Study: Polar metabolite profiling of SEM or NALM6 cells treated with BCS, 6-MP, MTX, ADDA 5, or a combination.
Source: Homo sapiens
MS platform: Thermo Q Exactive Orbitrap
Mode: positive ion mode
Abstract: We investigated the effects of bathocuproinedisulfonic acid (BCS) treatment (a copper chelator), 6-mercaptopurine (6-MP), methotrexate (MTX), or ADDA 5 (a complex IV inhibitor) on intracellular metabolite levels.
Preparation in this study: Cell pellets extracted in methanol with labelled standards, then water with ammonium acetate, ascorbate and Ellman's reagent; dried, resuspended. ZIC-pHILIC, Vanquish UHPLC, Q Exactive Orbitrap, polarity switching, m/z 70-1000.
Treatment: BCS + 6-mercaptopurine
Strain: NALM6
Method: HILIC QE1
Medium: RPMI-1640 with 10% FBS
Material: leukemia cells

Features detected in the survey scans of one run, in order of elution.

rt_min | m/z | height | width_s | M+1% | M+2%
0.11 | 163.097 | 5.5e5 | 31 | - | -
0.11 | 494.217 | 6.0e4 | 7 | - | -
0.14 | 397.165 | 2.5e5 | 7 | - | -
0.14 | 124.102 | 1.7e5 | 7 | - | -
0.14 | 324.076 | 9.6e4 | 6 | - | -
0.14 | 195.185 | 6.0e4 | 15 | - | -
0.16 | 595.244 | 1.4e5 | 10 | - | -
0.16 | 422.131 | 6.0e4 | 9 | - | -
0.16 | 164.082 | 5.5e4 | 52 | - | -
0.21 | 164.101 | 6.6e4 | 16 | - | -
0.21 | 206.066 | 5.9e4 | 15 | - | -
0.21 | 172.169 | 5.8e4 | 12 | - | -
0.21 | 449.366 | 5.6e4 | 9 | - | -
0.21 | 284.081 | 5.4e4 | 18 | - | -
0.21 | 137.046 | 4.4e4 | 12 | - | -
0.26 | 139.074 | 5.9e5 | 15 | - | -
0.26 | 141.089 | 1.6e5 | 9 | - | -
0.26 | 154.990 | 1.5e5 | 9 | - | -
0.26 | 367.005 | 7.9e4 | 21 | - | -
0.26 | 157.060 | 6.4e4 | 18 | - | -
0.26 | 110.060 | 6.0e4 | 12 | - | -
0.26 | 98.097 | 5.4e4 | 15 | - | -
0.26 | 178.061 | 5.2e4 | 34 | - | -
0.26 | 191.045 | 4.7e4 | 24 | - | -
0.26 | 206.056 | 4.6e4 | 7 | - | -
0.26 | 240.195 | 3.8e4 | 13 | - | -
0.31 | 169.133 | 4.7e4 | 12 | - | -
0.34 | 154.097 | 7.4e4 | 19 | - | -
0.34 | 183.087 | 6.6e4 | 16 | - | -
0.34 | 145.133 | 5.8e4 | 16 | - | -
0.34 | 122.060 | 5.4e4 | 24 | - | -
0.34 | 142.061 | 5.3e4 | 31 | - | -
0.34 | 182.077 | 5.1e4 | 18 | - | -
0.34 | 171.993 | 5.1e4 | 15 | - | -
0.36 | 186.076 | 6.9e4 | 13 | - | -
0.36 | 218.211 | 6.9e4 | 24 | - | -
0.39 | 274.274 | 2.7e5 | 16 | - | -
0.39 | 246.242 | 1.6e5 | 13 | - | -
0.39 | 158.092 | 4.6e4 | 9 | - | -
0.39 | 170.092 | 4.1e4 | 13 | - | -
